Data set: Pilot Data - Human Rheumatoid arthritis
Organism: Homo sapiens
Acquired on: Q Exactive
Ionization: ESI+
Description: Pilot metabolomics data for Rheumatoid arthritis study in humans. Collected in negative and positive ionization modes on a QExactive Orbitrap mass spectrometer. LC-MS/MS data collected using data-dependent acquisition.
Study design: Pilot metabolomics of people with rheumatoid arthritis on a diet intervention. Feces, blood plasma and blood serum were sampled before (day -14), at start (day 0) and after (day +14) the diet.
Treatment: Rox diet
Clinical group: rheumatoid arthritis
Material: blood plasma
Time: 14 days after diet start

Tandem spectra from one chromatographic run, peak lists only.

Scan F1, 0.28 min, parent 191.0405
#1 (62.9822) 36
#2 (80.9481) 11
#3 (173.0299) 206
#4 (191.0405) 999

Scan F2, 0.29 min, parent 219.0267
#1 (80.9481) 40
#2 (82.9451) 999
#3 (90.9767) 275
#4 (98.9753) 70
#5 (116.9860) 51
#6 (159.0505) 137
#7 (177.0612) 71

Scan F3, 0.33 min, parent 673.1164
#1 (199.9905) 77
#2 (204.0247) 96
#3 (279.0568) 60
#4 (315.0799) 579
#5 (337.0625) 999
#6 (381.0261) 328

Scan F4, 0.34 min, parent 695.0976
#1 (132.0029) 98
#2 (138.0528) 66
#3 (199.9916) 68
#4 (204.0249) 143
#5 (269.0486) 237
#6 (287.0606) 82
#7 (315.0808) 240
#8 (337.0618) 630
#9 (359.0440) 999
#10 (403.0079) 255

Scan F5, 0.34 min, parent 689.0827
#1 (315.0802) 999
#2 (353.0368) 330
#3 (396.9938) 124

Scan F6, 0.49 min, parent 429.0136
#1 (199.0758) 52
#2 (225.0552) 132
#3 (243.0658) 198
#4 (261.0744) 62
#5 (269.0451) 95
#6 (287.0553) 432
#7 (305.0665) 178
#8 (331.0057) 54
#9 (331.0451) 999
#10 (349.0571) 77

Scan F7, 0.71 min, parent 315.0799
#1 (70.0452) 129
#2 (74.0017) 135
#3 (90.0264) 137
#4 (102.0562) 145
#5 (206.9742) 153
#6 (225.8501) 156
#7 (231.0560) 721
#8 (289.0613) 999

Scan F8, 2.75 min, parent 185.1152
#1 (52.9098) 49
#2 (84.9599) 819
#3 (102.9703) 145
#4 (120.9807) 81
#5 (131.8309) 67
#6 (143.9967) 103
#7 (162.0075) 200
#8 (185.1147) 999

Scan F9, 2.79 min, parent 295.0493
#1 (56.9653) 102
#2 (90.9768) 92
#3 (205.0543) 71
#4 (207.0695) 73
#5 (223.0638) 116
#6 (225.0803) 96
#7 (251.0593) 999
#8 (269.0698) 575
#9 (277.0367) 62
#10 (295.0490) 383

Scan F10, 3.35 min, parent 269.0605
#1 (228.0335) 117
#2 (237.0397) 42
#3 (246.0441) 999
#4 (264.0545) 334

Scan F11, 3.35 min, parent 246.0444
#1 (56.9653) 41
#2 (93.9110) 35
#3 (122.9382) 36
#4 (143.8354) 40
#5 (192.0334) 52
#6 (203.0101) 52
#7 (212.0155) 63
#8 (228.0349) 100
#9 (246.0440) 999

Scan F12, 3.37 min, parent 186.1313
#1 (61.0109) 249
#2 (75.0264) 152
#3 (79.0213) 398
#4 (84.9599) 176
#5 (93.0367) 610
#6 (95.0159) 254
#7 (139.0388) 140
#8 (145.1044) 267
#9 (163.1151) 999
#10 (175.0315) 388

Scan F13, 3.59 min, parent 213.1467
#1 (71.0145) 24
#2 (84.9599) 157
#3 (88.0759) 57
#4 (213.1462) 999

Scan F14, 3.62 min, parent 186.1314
#1 (61.0109) 154
#2 (62.9902) 97
#3 (75.0265) 135
#4 (79.0213) 384
#5 (93.0368) 433
#6 (95.0160) 296
#7 (107.0525) 113
#8 (145.1041) 184
#9 (163.1151) 999
#10 (175.0319) 108

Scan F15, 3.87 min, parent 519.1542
#1 (56.9657) 72
#2 (156.8596) 62
#3 (209.0842) 64
#4 (227.0958) 102
#5 (253.0751) 999
#6 (268.1184) 72
#7 (271.0855) 724
#8 (297.0648) 90
#9 (315.0752) 112
#10 (431.1744) 152

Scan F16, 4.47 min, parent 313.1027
#1 (84.9598) 79
#2 (121.1167) 97
#3 (248.9015) 143
#4 (269.1125) 999
#5 (289.1028) 160
#6 (313.1022) 562

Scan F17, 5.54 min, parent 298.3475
#1 (56.9652) 106
#2 (115.9642) 69
#3 (158.1898) 57
#4 (228.8941) 57
#5 (233.8999) 383
#6 (234.9004) 66
#7 (251.9098) 104
#8 (262.2430) 40
#9 (292.8363) 102
#10 (298.3467) 999

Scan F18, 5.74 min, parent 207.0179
#1 (115.9642) 999
#2 (116.9721) 51
#3 (133.9747) 445
#4 (156.9907) 43
#5 (165.9910) 76
#6 (184.0017) 202

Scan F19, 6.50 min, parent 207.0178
#1 (115.9642) 999
#2 (116.9720) 51
#3 (133.9747) 410
#4 (156.9909) 54
#5 (165.9911) 87
#6 (184.0016) 195

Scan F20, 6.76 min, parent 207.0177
#1 (115.9642) 999
#2 (116.9719) 48
#3 (133.9747) 433
#4 (156.9909) 55
#5 (165.9912) 90
#6 (184.0017) 194

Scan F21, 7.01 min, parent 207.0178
#1 (115.9642) 999
#2 (116.9720) 45
#3 (133.9747) 449
#4 (156.9908) 50
#5 (165.9911) 84
#6 (184.0017) 187

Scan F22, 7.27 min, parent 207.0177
#1 (115.9642) 999
#2 (116.9720) 48
#3 (133.9747) 463
#4 (156.9909) 58
#5 (165.9911) 97
#6 (184.0017) 216

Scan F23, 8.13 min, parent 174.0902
#1 (53.9942) 25
#2 (64.0417) 25
#3 (65.0265) 41
#4 (92.0369) 181
#5 (106.0525) 42
#6 (111.0556) 46
#7 (133.0635) 528
#8 (147.0791) 51
#9 (152.0954) 26
#10 (174.0901) 999

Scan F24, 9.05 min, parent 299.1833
#1 (90.9770) 72
#2 (109.1455) 79
#3 (162.9980) 117
#4 (253.1792) 72
#5 (299.1833) 999

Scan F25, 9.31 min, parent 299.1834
#1 (57.0028) 56
#2 (75.9754) 63
#3 (80.8959) 56
#4 (162.9977) 158
#5 (253.1772) 131
#6 (267.7479) 71
#7 (299.1833) 999

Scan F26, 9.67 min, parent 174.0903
#1 (92.0372) 137
#2 (106.0528) 32
#3 (133.0636) 339
#4 (147.0796) 66
#5 (174.0902) 999

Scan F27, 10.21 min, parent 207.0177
#1 (115.9641) 999
#2 (116.9719) 48
#3 (133.9747) 413
#4 (156.9907) 47
#5 (165.9910) 84
#6 (184.0016) 174
